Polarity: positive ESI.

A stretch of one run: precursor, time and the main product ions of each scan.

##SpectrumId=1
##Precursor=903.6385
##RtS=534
质荷比 & 相对强度 [%] \\
675.440 & 1 \\
703.454 & 1 \\
899.690 & 1 \\
900.632 & 1 \\
901.617 & 1 \\
901.678 & 1 \\
903.639 & 100 \\

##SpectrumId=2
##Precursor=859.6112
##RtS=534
质荷比 & 相对强度 [%] \\
117.089 & 1 \\
233.180 & 1 \\
255.234 & 1 \\
291.212 & 1 \\
302.206 & 1 \\
417.246 & 1 \\
506.263 & 1 \\
621.412 & 1 \\
659.436 & 1 \\
737.508 & 1 \\
857.601 & 1 \\
857.649 & 1 \\
859.613 & 100 \\

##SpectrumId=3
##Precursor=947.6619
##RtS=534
质荷比 & 相对强度 [%] \\
137.107 & 1 \\
166.124 & 1 \\
217.188 & 1 \\
227.128 & 1 \\
227.200 & 1 \\
256.234 & 1 \\
367.194 & 1 \\
417.235 & 1 \\
455.321 & 1 \\
663.366 & 1 \\
665.457 & 1 \\
719.460 & 1 \\
721.527 & 1 \\
747.487 & 1 \\
748.486 & 1 \\
804.533 & 1 \\
879.609 & 1 \\
932.693 & 1 \\
944.693 & 1 \\
945.646 & 13 \\
945.733 & 1 \\
947.662 & 100 \\

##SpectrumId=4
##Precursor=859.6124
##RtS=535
质荷比 & 相对强度 [%] \\
631.412 & 1 \\
659.453 & 1 \\
856.670 & 1 \\
859.611 & 100 \\

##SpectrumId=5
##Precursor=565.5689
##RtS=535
质荷比 & 相对强度 [%] \\
107.051 & 2 \\
121.100 & 4 \\
137.099 & 2 \\
227.043 & 2 \\
281.297 & 17 \\
282.280 & 100 \\
283.283 & 11 \\
284.280 & 3 \\
299.305 & 29 \\
300.305 & 5 \\
309.263 & 3 \\
309.328 & 23 \\
310.311 & 100 \\
311.315 & 20 \\
327.340 & 12 \\
328.349 & 4 \\
329.342 & 2 \\
400.714 & 2 \\
407.374 & 3 \\
409.066 & 3 \\
548.575 & 3 \\
565.571 & 83 \\

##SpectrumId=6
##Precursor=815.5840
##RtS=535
质荷比 & 相对强度 [%] \\
233.176 & 1 \\
259.122 & 1 \\
299.054 & 1 \\
425.371 & 1 \\
450.312 & 1 \\
453.330 & 1 \\
484.321 & 1 \\
521.254 & 1 \\
571.387 & 1 \\
588.393 & 1 \\
644.440 & 1 \\
647.946 & 1 \\
681.362 & 1 \\
718.697 & 1 \\
790.375 & 1 \\
806.965 & 1 \\
811.586 & 2 \\
812.641 & 1 \\
813.500 & 1 \\
813.564 & 2 \\
813.651 & 1 \\
815.585 & 100 \\

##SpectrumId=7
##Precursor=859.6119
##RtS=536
质荷比 & 相对强度 [%] \\
631.407 & 1 \\
859.612 & 100 \\

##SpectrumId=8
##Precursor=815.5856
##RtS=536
质荷比 & 相对强度 [%] \\
111.120 & 1 \\
255.235 & 1 \\
615.415 & 1 \\
811.609 & 1 \\
815.585 & 100 \\

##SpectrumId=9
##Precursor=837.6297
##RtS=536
质荷比 & 相对强度 [%] \\
89.062 & 5 \\
111.081 & 4 \\
126.097 & 3 \\
133.089 & 5 \\
186.073 & 3 \\
189.115 & 6 \\
199.170 & 9 \\
227.201 & 73 \\
228.156 & 3 \\
228.200 & 14 \\
255.111 & 3 \\
255.231 & 100 \\
256.234 & 25 \\
283.266 & 12 \\
403.254 & 3 \\
415.305 & 3 \\
603.012 & 3 \\
829.485 & 3 \\
833.617 & 6 \\
834.216 & 4 \\
834.582 & 7 \\
837.638 & 18 \\

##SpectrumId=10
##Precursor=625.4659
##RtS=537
质荷比 & 相对强度 [%] \\
245.937 & 2 \\
269.936 & 2 \\
331.955 & 2 \\
393.971 & 3 \\
455.986 & 2 \\
475.992 & 3 \\
477.986 & 3 \\
540.007 & 6 \\
558.014 & 3 \\
622.029 & 100 \\
623.031 & 25 \\
625.466 & 90 \\

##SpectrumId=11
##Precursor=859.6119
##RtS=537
质荷比 & 相对强度 [%] \\
659.444 & 1 \\
859.612 & 100 \\

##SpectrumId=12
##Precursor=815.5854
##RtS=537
质荷比 & 相对强度 [%] \\
587.378 & 1 \\
615.398 & 1 \\
815.586 & 100 \\

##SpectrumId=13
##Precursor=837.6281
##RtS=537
质荷比 & 相对强度 [%] \\
133.085 & 11 \\
145.088 & 8 \\
155.144 & 4 \\
211.138 & 5 \\
218.112 & 5 \\
227.200 & 100 \\
228.203 & 16 \\
255.233 & 91 \\
256.235 & 13 \\
283.260 & 9 \\
283.289 & 4 \\
293.155 & 5 \\
347.269 & 4 \\
365.998 & 4 \\
371.237 & 4 \\
375.346 & 5 \\
420.198 & 4 \\
465.241 & 4 \\
506.384 & 7 \\
834.635 & 10 \\
835.549 & 4 \\
837.624 & 19 \\

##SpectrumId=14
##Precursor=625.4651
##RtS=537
质荷比 & 相对强度 [%] \\
393.969 & 2 \\
477.988 & 3 \\
540.006 & 6 \\
558.018 & 3 \\
622.029 & 100 \\
623.032 & 26 \\
625.466 & 96 \\

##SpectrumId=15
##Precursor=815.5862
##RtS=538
质荷比 & 相对强度 [%] \\
255.231 & 1 \\
587.374 & 1 \\
615.408 & 1 \\
815.586 & 100 \\

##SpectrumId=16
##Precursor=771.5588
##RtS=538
质荷比 & 相对强度 [%] \\
128.113 & 1 \\
203.182 & 1 \\
227.056 & 1 \\
227.209 & 1 \\
227.234 & 1 \\
262.139 & 1 \\
272.181 & 1 \\
386.007 & 1 \\
458.234 & 1 \\
531.383 & 1 \\
543.348 & 2 \\
544.351 & 1 \\
546.364 & 1 \\
571.371 & 1 \\
645.199 & 1 \\
677.803 & 1 \\
697.205 & 1 \\
744.492 & 1 \\
769.491 & 1 \\
769.579 & 1 \\
771.559 & 100 \\

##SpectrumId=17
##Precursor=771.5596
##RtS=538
质荷比 & 相对强度 [%] \\
255.228 & 1 \\
543.342 & 1 \\
571.385 & 1 \\
771.559 & 100 \\

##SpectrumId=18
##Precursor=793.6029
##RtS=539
质荷比 & 相对强度 [%] \\
133.084 & 6 \\
145.083 & 6 \\
191.056 & 3 \\
199.170 & 6 \\
227.201 & 100 \\
228.203 & 16 \\
239.147 & 4 \\
255.232 & 92 \\
256.236 & 24 \\
256.265 & 5 \\
283.260 & 6 \\
283.295 & 3 \\
284.263 & 4 \\
358.813 & 3 \\
399.312 & 3 \\
577.854 & 3 \\
623.465 & 3 \\
644.518 & 3 \\
726.934 & 3 \\
789.588 & 6 \\
790.602 & 9 \\
791.574 & 5 \\

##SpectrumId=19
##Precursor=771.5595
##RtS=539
质荷比 & 相对强度 [%] \\
543.348 & 1 \\
571.382 & 1 \\
771.560 & 100 \\

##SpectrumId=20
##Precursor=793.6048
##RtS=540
质荷比 & 相对强度 [%] \\
133.085 & 7 \\
171.143 & 4 \\
175.132 & 4 \\
189.109 & 4 \\
195.114 & 4 \\
199.169 & 8 \\
217.161 & 3 \\
227.199 & 98 \\
228.202 & 12 \\
229.204 & 4 \\
255.176 & 5 \\
255.232 & 100 \\
256.238 & 15 \\
283.264 & 9 \\
478.366 & 4 \\
595.027 & 4 \\
622.447 & 3 \\
789.558 & 3 \\
789.606 & 6 \\
790.619 & 12 \\
791.609 & 5 \\
793.599 & 8 \\

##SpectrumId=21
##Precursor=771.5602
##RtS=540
质荷比 & 相对强度 [%] \\
543.350 & 1 \\
571.384 & 1 \\
771.559 & 100 \\

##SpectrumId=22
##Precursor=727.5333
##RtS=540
质荷比 & 相对强度 [%] \\
233.176 & 1 \\
249.114 & 1 \\
527.366 & 1 \\
725.513 & 1 \\
725.537 & 1 \\
727.533 & 100 \\

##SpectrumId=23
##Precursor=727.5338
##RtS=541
质荷比 & 相对强度 [%] \\
725.520 & 1 \\
727.532 & 100 \\

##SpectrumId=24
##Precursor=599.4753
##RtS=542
质荷比 & 相对强度 [%] \\
113.072 & 6 \\
127.080 & 5 \\
135.117 & 5 \\
156.111 & 21 \\
209.136 & 4 \\
227.207 & 6 \\
228.818 & 4 \\
273.191 & 5 \\
282.277 & 5 \\
317.172 & 18 \\
318.172 & 5 \\
325.234 & 4 \\
394.350 & 11 \\
395.351 & 6 \\
406.341 & 4 \\
406.961 & 4 \\
409.765 & 4 \\
411.361 & 100 \\
411.419 & 5 \\
412.361 & 40 \\
413.366 & 9 \\
597.467 & 24 \\

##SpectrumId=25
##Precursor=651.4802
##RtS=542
质荷比 & 相对强度 [%] \\
79.062 & 2 \\
99.081 & 2 \\
115.077 & 5 \\
117.091 & 4 \\
130.102 & 4 \\
195.148 & 3 \\
233.187 & 2 \\
264.196 & 3 \\
270.093 & 2 \\
281.856 & 2 \\
309.303 & 3 \\
368.334 & 3 \\
555.380 & 4 \\
585.442 & 2 \\
612.927 & 3 \\
633.434 & 2 \\
648.500 & 3 \\
648.694 & 3 \\
648.987 & 2 \\
649.414 & 5 \\
649.476 & 16 \\
651.482 & 100 \\

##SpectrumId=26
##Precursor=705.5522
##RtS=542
质荷比 & 相对强度 [%] \\
89.061 & 4 \\
133.085 & 7 \\
189.115 & 4 \\
227.130 & 4 \\
227.201 & 100 \\
228.204 & 16 \\
233.173 & 7 \\
255.231 & 100 \\
256.235 & 15 \\
268.814 & 4 \\
283.261 & 5 \\
345.258 & 5 \\
390.332 & 4 \\
555.458 & 6 \\
600.493 & 4 \\
702.126 & 4 \\
702.426 & 5 \\
702.456 & 5 \\
702.509 & 5 \\
702.559 & 6 \\
703.516 & 9 \\
705.553 & 11 \\

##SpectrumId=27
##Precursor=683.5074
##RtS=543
质荷比 & 相对强度 [%] \\
101.098 & 1 \\
166.134 & 1 \\
175.135 & 2 \\
214.160 & 1 \\
225.146 & 1 \\
227.126 & 1 \\
248.170 & 1 \\
310.218 & 1 \\
334.873 & 1 \\
390.256 & 1 \\
402.254 & 1 \\
439.383 & 1 \\
446.281 & 1 \\
471.338 & 1 \\
567.898 & 1 \\
624.403 & 1 \\
649.991 & 1 \\
667.773 & 1 \\
681.173 & 1 \\
681.487 & 1 \\
681.525 & 1 \\
683.507 & 100 \\

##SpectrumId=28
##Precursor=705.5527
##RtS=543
质荷比 & 相对强度 [%] \\
117.090 & 3 \\
145.085 & 3 \\
199.170 & 5 \\
227.201 & 79 \\
228.207 & 8 \\
229.212 & 5 \\
255.050 & 3 \\
255.233 & 100 \\
256.236 & 14 \\
271.106 & 3 \\
283.261 & 10 \\
345.250 & 3 \\
355.290 & 4 \\
356.285 & 4 \\
373.301 & 4 \\
389.279 & 3 \\
409.360 & 3 \\
420.294 & 3 \\
461.807 & 3 \\
702.490 & 5 \\
703.368 & 3 \\
703.518 & 5 \\

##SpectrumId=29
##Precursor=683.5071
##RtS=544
质荷比 & 相对强度 [%] \\
484.337 & 1 \\
680.547 & 1 \\
681.434 & 1 \\
681.556 & 1 \\
683.507 & 100 \\

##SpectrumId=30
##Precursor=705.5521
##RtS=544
质荷比 & 相对强度 [%] \\
166.129 & 4 \\
189.111 & 5 \\
199.167 & 4 \\
217.138 & 4 \\
227.202 & 100 \\
228.203 & 35 \\
255.230 & 89 \\
256.237 & 23 \\
262.256 & 4 \\
283.262 & 9 \\
284.268 & 10 \\
352.797 & 3 \\
373.294 & 4 \\
417.326 & 5 \\
468.319 & 4 \\
489.313 & 4 \\
599.477 & 4 \\
701.446 & 4 \\
702.521 & 6 \\
703.469 & 5 \\
703.501 & 6 \\
705.559 & 8 \\

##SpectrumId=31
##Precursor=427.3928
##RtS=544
质荷比 & 相对强度 [%] \\
95.085 & 23 \\
109.101 & 19 \\
121.101 & 13 \\
137.137 & 14 \\
158.076 & 10 \\
159.115 & 14 \\
161.132 & 20 \\
165.092 & 11 \\
175.151 & 10 \\
189.158 & 13 \\
195.174 & 15 \\
207.175 & 17 \\
219.170 & 10 \\
219.206 & 16 \\
231.207 & 16 \\
233.185 & 11 \\
235.142 & 9 \\
283.244 & 11 \\
409.381 & 23 \\
411.362 & 18 \\
425.371 & 25 \\
427.396 & 100 \\

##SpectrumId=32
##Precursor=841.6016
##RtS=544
质荷比 & 相对强度 [%] \\
89.074 & 2 \\
119.086 & 2 \\
133.080 & 2 \\
147.097 & 2 \\
208.118 & 2 \\
225.049 & 2 \\
227.200 & 2 \\
284.813 & 2 \\
309.274 & 2 \\
311.879 & 2 \\
503.409 & 2 \\
507.540 & 2 \\
563.028 & 2 \\
617.499 & 2 \\
621.501 & 2 \\
642.439 & 2 \\
670.341 & 2 \\
838.623 & 2 \\
838.973 & 2 \\
839.605 & 2 \\
839.675 & 2 \\
841.601 & 100 \\

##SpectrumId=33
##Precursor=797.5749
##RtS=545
质荷比 & 相对强度 [%] \\
171.140 & 3 \\
190.905 & 2 \\
199.170 & 2 \\
227.197 & 2 \\
228.198 & 2 \\
255.230 & 6 \\
310.201 & 1 \\
311.288 & 2 \\
343.285 & 1 \\
436.344 & 1 \\
515.323 & 2 \\
573.002 & 1 \\
597.393 & 2 \\
613.376 & 2 \\
626.440 & 2 \\
681.469 & 1 \\
727.536 & 2 \\
749.512 & 2 \\
794.609 & 1 \\
795.211 & 2 \\
795.501 & 2 \\
797.575 & 100 \\

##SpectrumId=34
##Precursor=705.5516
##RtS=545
质荷比 & 相对强度 [%] \\
108.084 & 13 \\
117.090 & 12 \\
133.086 & 6 \\
173.172 & 6 \\
175.133 & 6 \\
195.141 & 7 \\
199.166 & 20 \\
227.199 & 100 \\
228.207 & 11 \\
233.175 & 15 \\
255.230 & 86 \\
256.235 & 13 \\
283.265 & 25 \\
291.218 & 6 \\
384.240 & 6 \\
555.458 & 9 \\
701.556 & 12 \\
702.507 & 12 \\
702.551 & 13 \\
702.618 & 6 \\
703.509 & 16 \\
703.758 & 6 \\

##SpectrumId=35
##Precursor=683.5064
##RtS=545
质荷比 & 相对强度 [%] \\
455.293 & 1 \\
521.380 & 1 \\
683.506 & 100 \\

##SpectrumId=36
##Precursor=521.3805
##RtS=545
质荷比 & 相对强度 [%] \\
104.061 & 3 \\
113.128 & 2 \\
123.118 & 2 \\
127.112 & 6 \\
155.140 & 3 \\
165.170 & 3 \\
166.037 & 5 \\
196.065 & 2 \\
238.255 & 3 \\
250.254 & 6 \\
251.118 & 4 \\
277.142 & 2 \\
327.254 & 8 \\
349.238 & 7 \\
355.284 & 19 \\
356.292 & 5 \\
377.276 & 6 \\
378.267 & 3 \\
460.302 & 2 \\
495.405 & 2 \\
514.923 & 2 \\
521.385 & 100 \\

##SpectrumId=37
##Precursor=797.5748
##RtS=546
质荷比 & 相对强度 [%] \\
81.069 & 1 \\
108.084 & 1 \\
184.060 & 2 \\
191.066 & 1 \\
195.143 & 1 \\
227.203 & 2 \\
267.174 & 1 \\
297.152 & 1 \\
299.121 & 2 \\
383.174 & 1 \\
399.265 & 1 \\
427.316 & 3 \\
437.220 & 1 \\
471.308 & 1 \\
507.360 & 1 \\
521.376 & 2 \\
710.479 & 1 \\
743.178 & 1 \\
794.607 & 1 \\
795.539 & 1 \\
795.618 & 1 \\
797.574 & 100 \\

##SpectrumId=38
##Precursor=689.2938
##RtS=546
质荷比 & 相对强度 [%] \\
327.253 & 11 \\
345.247 & 3 \\
349.243 & 6 \\
350.239 & 3 \\
355.281 & 12 \\
377.266 & 10 \\
378.275 & 4 \\
397.352 & 3 \\
429.118 & 4 \\
519.400 & 7 \\
521.380 & 100 \\
522.385 & 46 \\
522.449 & 3 \\
523.382 & 7 \\
538.589 & 3 \\
634.465 & 3 \\
685.511 & 46 \\
686.471 & 7 \\
686.514 & 19 \\
686.646 & 8 \\
687.450 & 8 \\
687.516 & 13 \\

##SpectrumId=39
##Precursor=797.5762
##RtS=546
质荷比 & 相对强度 [%] \\
95.058 & 1 \\
115.077 & 1 \\
205.121 & 1 \\
233.167 & 1 \\
282.285 & 1 \\
290.138 & 1 \\
298.160 & 1 \\
307.264 & 1 \\
317.177 & 1 \\
351.224 & 1 \\
397.915 & 1 \\
427.294 & 2 \\
428.308 & 2 \\
466.434 & 1 \\
521.378 & 1 \\
597.392 & 1 \\
786.732 & 1 \\
794.519 & 1 \\
794.569 & 2 \\
794.606 & 2 \\
795.523 & 2 \\
797.574 & 100 \\

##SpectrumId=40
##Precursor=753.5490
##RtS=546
质荷比 & 相对强度 [%] \\
133.087 & 2 \\
171.147 & 2 \\
227.201 & 2 \\
228.185 & 2 \\
253.137 & 3 \\
255.231 & 2 \\
312.301 & 3 \\
313.201 & 2 \\
409.380 & 2 \\
412.380 & 2 \\
466.289 & 2 \\
510.453 & 2 \\
513.362 & 2 \\
521.386 & 2 \\
525.859 & 2 \\
617.332 & 1 \\
721.496 & 2 \\
750.435 & 2 \\
751.167 & 4 \\
751.492 & 2 \\
751.536 & 3 \\
753.548 & 100 \\

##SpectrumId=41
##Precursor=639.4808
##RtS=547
质荷比 & 相对强度 [%] \\
81.030 & 3 \\
108.085 & 4 \\
117.090 & 2 \\
136.018 & 2 \\
157.119 & 2 \\
175.094 & 2 \\
189.087 & 2 \\
197.076 & 3 \\
203.146 & 2 \\
219.176 & 2 \\
233.210 & 2 \\
295.110 & 2 \\
321.048 & 3 \\
389.246 & 2 \\
447.294 & 2 \\
460.297 & 3 \\
576.401 & 2 \\
621.585 & 2 \\
622.571 & 2 \\
637.462 & 4 \\
637.506 & 3 \\
639.479 & 100 \\

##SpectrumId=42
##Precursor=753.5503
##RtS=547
质荷比 & 相对强度 [%] \\
85.105 & 2 \\
154.095 & 1 \\
159.118 & 1 \\
162.086 & 1 \\
220.125 & 1 \\
221.815 & 1 \\
227.088 & 1 \\
227.198 & 1 \\
254.117 & 1 \\
301.033 & 1 \\
353.193 & 1 \\
360.332 & 1 \\
394.352 & 1 \\
425.394 & 1 \\
471.288 & 1 \\
723.454 & 1 \\
727.485 & 1 \\
750.598 & 3 \\
751.173 & 1 \\
751.424 & 1 \\
751.548 & 3 \\
753.547 & 100 \\

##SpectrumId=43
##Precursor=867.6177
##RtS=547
质荷比 & 相对强度 [%] \\
99.036 & 2 \\
179.117 & 2 \\
211.149 & 2 \\
227.215 & 4 \\
255.237 & 3 \\
341.165 & 2 \\
353.232 & 1 \\
369.194 & 2 \\
395.242 & 2 \\
459.217 & 2 \\
460.028 & 2 \\
501.372 & 1 \\
683.381 & 2 \\
698.456 & 2 \\
703.522 & 2 \\
705.472 & 2 \\
785.016 & 1 \\
814.534 & 1 \\
864.633 & 1 \\
865.653 & 2 \\
866.110 & 2 \\
867.616 & 100 \\

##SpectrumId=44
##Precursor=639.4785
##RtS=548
质荷比 & 相对强度 [%] \\
82.944 & 1 \\
117.088 & 2 \\
118.094 & 1 \\
184.070 & 1 \\
198.079 & 1 \\
209.172 & 1 \\
217.271 & 1 \\
247.832 & 1 \\
248.833 & 1 \\
261.194 & 1 \\
302.214 & 1 \\
308.222 & 1 \\
431.278 & 1 \\
431.775 & 2 \\
460.294 & 2 \\
480.312 & 1 \\
491.333 & 1 \\
588.361 & 1 \\
631.254 & 1 \\
637.468 & 1 \\
637.528 & 1 \\
639.480 & 100 \\

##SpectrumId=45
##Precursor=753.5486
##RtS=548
质荷比 & 相对强度 [%] \\
101.079 & 2 \\
152.067 & 2 \\
175.132 & 2 \\
192.073 & 2 \\
225.131 & 2 \\
255.232 & 2 \\
262.250 & 3 \\
281.195 & 3 \\
302.205 & 2 \\
377.137 & 2 \\
383.276 & 11 \\
425.373 & 2 \\
581.405 & 2 \\
585.022 & 2 \\
593.535 & 2 \\
620.493 & 2 \\
644.106 & 2 \\
738.548 & 2 \\
750.563 & 2 \\
751.603 & 4 \\
751.682 & 2 \\
753.550 & 100 \\

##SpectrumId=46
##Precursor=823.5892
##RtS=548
质荷比 & 相对强度 [%] \\
133.084 & 2 \\
145.075 & 2 \\
189.116 & 2 \\
195.106 & 2 \\
213.102 & 2 \\
229.218 & 2 \\
253.070 & 2 \\
282.251 & 3 \\
283.061 & 2 \\
312.191 & 2 \\
323.242 & 2 \\
337.244 & 3 \\
404.925 & 2 \\
445.288 & 3 \\
544.349 & 3 \\
571.056 & 2 \\
595.451 & 2 \\
615.388 & 3 \\
645.486 & 2 \\
741.313 & 2 \\
821.622 & 2 \\
823.592 & 100 \\

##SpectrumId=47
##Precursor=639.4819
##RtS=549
质荷比 & 相对强度 [%] \\
83.088 & 1 \\
99.079 & 2 \\
108.086 & 2 \\
117.093 & 2 \\
163.112 & 1 \\
175.133 & 2 \\
206.138 & 1 \\
224.141 & 1 \\
267.183 & 2 \\
274.189 & 1 \\
327.911 & 1 \\
385.237 & 1 \\
431.269 & 2 \\
432.283 & 1 \\
438.287 & 1 \\
463.292 & 1 \\
467.310 & 1 \\
489.314 & 1 \\
495.323 & 1 \\
534.683 & 1 \\
637.509 & 3 \\
639.481 & 100 \\

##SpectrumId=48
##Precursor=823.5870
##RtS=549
质荷比 & 相对强度 [%] \\
101.096 & 2 \\
175.130 & 1 \\
195.150 & 1 \\
203.114 & 1 \\
281.247 & 1 \\
283.277 & 2 \\
294.182 & 2 \\
298.227 & 2 \\
315.095 & 2 \\
429.278 & 2 \\
434.073 & 2 \\
471.379 & 2 \\
489.451 & 1 \\
524.296 & 1 \\
602.500 & 1 \\
623.407 & 2 \\
685.420 & 2 \\
706.127 & 3 \\
820.558 & 2 \\
821.587 & 4 \\
821.646 & 2 \\
823.588 & 100 \\

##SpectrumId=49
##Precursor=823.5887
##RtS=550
质荷比 & 相对强度 [%] \\
101.063 & 1 \\
115.077 & 1 \\
135.113 & 1 \\
177.119 & 1 \\
190.900 & 1 \\
221.112 & 1 \\
228.211 & 2 \\
255.231 & 1 \\
351.171 & 1 \\
365.735 & 1 \\
429.292 & 1 \\
445.301 & 1 \\
451.323 & 1 \\
755.843 & 1 \\
763.897 & 1 \\
806.548 & 1 \\
820.200 & 2 \\
820.566 & 1 \\
820.602 & 1 \\
821.595 & 2 \\
822.062 & 2 \\
823.590 & 100 \\

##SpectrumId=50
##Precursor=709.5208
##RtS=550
质荷比 & 相对强度 [%] \\
101.069 & 4 \\
108.083 & 7 \\
173.155 & 4 \\
175.127 & 4 \\
195.809 & 4 \\
205.163 & 3 \\
227.200 & 4 \\
233.177 & 8 \\
241.195 & 4 \\
255.837 & 4 \\
268.165 & 3 \\
293.177 & 4 \\
339.268 & 5 \\
361.277 & 4 \\
705.553 & 4 \\
705.992 & 4 \\
706.795 & 4 \\
707.145 & 19 \\
707.481 & 14 \\
707.546 & 13 \\
707.816 & 7 \\
709.525 & 100 \\

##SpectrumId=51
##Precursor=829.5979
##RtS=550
质荷比 & 相对强度 [%] \\
109.099 & 2 \\
177.111 & 2 \\
213.136 & 2 \\
227.230 & 2 \\
283.264 & 3 \\
308.814 & 1 \\
380.990 & 2 \\
390.311 & 2 \\
391.237 & 2 \\
469.378 & 2 \\
511.141 & 1 \\
584.493 & 2 \\
601.388 & 2 \\
605.475 & 2 \\
629.412 & 2 \\
770.513 & 3 \\
808.592 & 2 \\
813.623 & 2 \\
825.550 & 4 \\
825.606 & 10 \\
825.666 & 2 \\
829.601 & 100 \\

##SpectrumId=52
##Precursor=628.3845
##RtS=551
质荷比 & 相对强度 [%] \\
131.955 & 12 \\
140.049 & 41 \\
177.163 & 7 \\
190.903 & 14 \\
204.011 & 24 \\
215.156 & 9 \\
247.826 & 15 \\
261.153 & 8 \\
305.868 & 8 \\
343.902 & 12 \\
373.226 & 9 \\
394.339 & 7 \\
409.792 & 9 \\
411.361 & 8 \\
447.361 & 100 \\
448.358 & 20 \\
624.767 & 11 \\
625.038 & 15 \\
625.315 & 10 \\
625.498 & 14 \\
626.466 & 14 \\
628.383 & 62 \\

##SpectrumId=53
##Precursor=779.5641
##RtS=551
质荷比 & 相对强度 [%] \\
117.090 & 2 \\
179.104 & 2 \\
227.201 & 3 \\
235.178 & 2 \\
251.158 & 3 \\
255.214 & 2 \\
284.819 & 2 \\
321.206 & 2 \\
360.803 & 2 \\
421.373 & 2 \\
468.007 & 2 \\
534.855 & 3 \\
569.477 & 2 \\
607.442 & 2 \\
760.505 & 2 \\
769.666 & 2 \\
775.559 & 4 \\
777.050 & 2 \\
777.347 & 2 \\
777.525 & 5 \\
777.575 & 3 \\
779.564 & 100 \\

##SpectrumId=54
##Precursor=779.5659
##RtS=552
质荷比 & 相对强度 [%] \\
80.949 & 2 \\
99.078 & 2 \\
111.051 & 2 \\
209.130 & 2 \\
217.016 & 2 \\
227.239 & 2 \\
241.255 & 2 \\
255.232 & 6 \\
263.243 & 2 \\
415.196 & 2 \\
438.934 & 2 \\
439.364 & 2 \\
466.803 & 2 \\
499.302 & 2 \\
597.407 & 2 \\
620.575 & 3 \\
638.097 & 2 \\
775.531 & 4 \\
775.570 & 2 \\
776.603 & 4 \\
777.563 & 6 \\
779.565 & 100 \\

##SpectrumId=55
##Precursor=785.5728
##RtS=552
质荷比 & 相对强度 [%] \\
99.046 & 1 \\
117.092 & 2 \\
137.055 & 1 \\
227.199 & 3 \\
255.231 & 2 \\
276.155 & 1 \\
283.122 & 1 \\
283.263 & 1 \\
319.218 & 1 \\
394.790 & 1 \\
557.347 & 2 \\
589.417 & 2 \\
622.477 & 1 \\
629.475 & 2 \\
663.932 & 1 \\
671.930 & 2 \\
675.230 & 1 \\
781.572 & 7 \\
782.651 & 1 \\
783.073 & 1 \\
783.568 & 4 \\
785.577 & 100 \\

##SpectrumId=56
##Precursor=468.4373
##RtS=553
质荷比 & 相对强度 [%] \\
89.060 & 4 \\
183.982 & 4 \\
194.088 & 5 \\
197.173 & 8 \\
215.132 & 6 \\
226.215 & 100 \\
227.038 & 5 \\
227.219 & 23 \\
244.195 & 4 \\
244.228 & 39 \\
245.229 & 10 \\
254.246 & 11 \\
261.192 & 6 \\
265.163 & 7 \\
268.276 & 7 \\
280.804 & 4 \\
281.799 & 4 \\
282.282 & 5 \\
303.007 & 5 \\
380.147 & 6 \\
429.246 & 6 \\
466.409 & 17 \\

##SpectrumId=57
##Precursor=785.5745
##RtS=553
质荷比 & 相对强度 [%] \\
101.063 & 1 \\
193.119 & 1 \\
199.144 & 1 \\
237.140 & 1 \\
253.222 & 1 \\
261.070 & 1 \\
275.132 & 1 \\
373.149 & 1 \\
467.240 & 1 \\
471.042 & 1 \\
557.389 & 1 \\
585.393 & 1 \\
586.396 & 1 \\
703.485 & 1 \\
747.471 & 1 \\
781.571 & 2 \\
781.655 & 1 \\
782.461 & 1 \\
782.575 & 1 \\
782.622 & 1 \\
783.564 & 2 \\
785.575 & 100 \\

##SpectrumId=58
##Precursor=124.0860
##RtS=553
质荷比 & 相对强度 [%] \\
83.062 & 1 \\
86.875 & 1 \\
97.022 & 1 \\
113.965 & 1 \\
124.086 & 100 \\

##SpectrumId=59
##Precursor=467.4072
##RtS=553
质荷比 & 相对强度 [%] \\
101.067 & 2 \\
115.090 & 3 \\
123.040 & 2 \\
137.097 & 2 \\
193.085 & 3 \\
198.180 & 2 \\
216.201 & 2 \\
226.222 & 12 \\
227.219 & 4 \\
240.022 & 2 \\
244.227 & 3 \\
281.286 & 2 \\
285.132 & 2 \\
300.786 & 2 \\
409.169 & 2 \\
424.818 & 3 \\
426.996 & 2 \\
431.439 & 2 \\
446.339 & 2 \\
464.399 & 2 \\
465.390 & 2 \\
467.409 & 100 \\

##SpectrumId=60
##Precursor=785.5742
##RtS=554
质荷比 & 相对强度 [%] \\
111.053 & 1 \\
183.206 & 1 \\
243.979 & 1 \\
280.279 & 1 \\
282.279 & 2 \\
301.310 & 1 \\
309.291 & 2 \\
330.141 & 1 \\
332.174 & 1 \\
371.221 & 1 \\
400.254 & 1 \\
406.192 & 1 \\
547.203 & 1 \\
623.213 & 1 \\
709.670 & 1 \\
731.629 & 1 \\
746.344 & 1 \\
781.544 & 1 \\
781.587 & 2 \\
783.520 & 2 \\
783.584 & 2 \\
785.573 & 100 \\
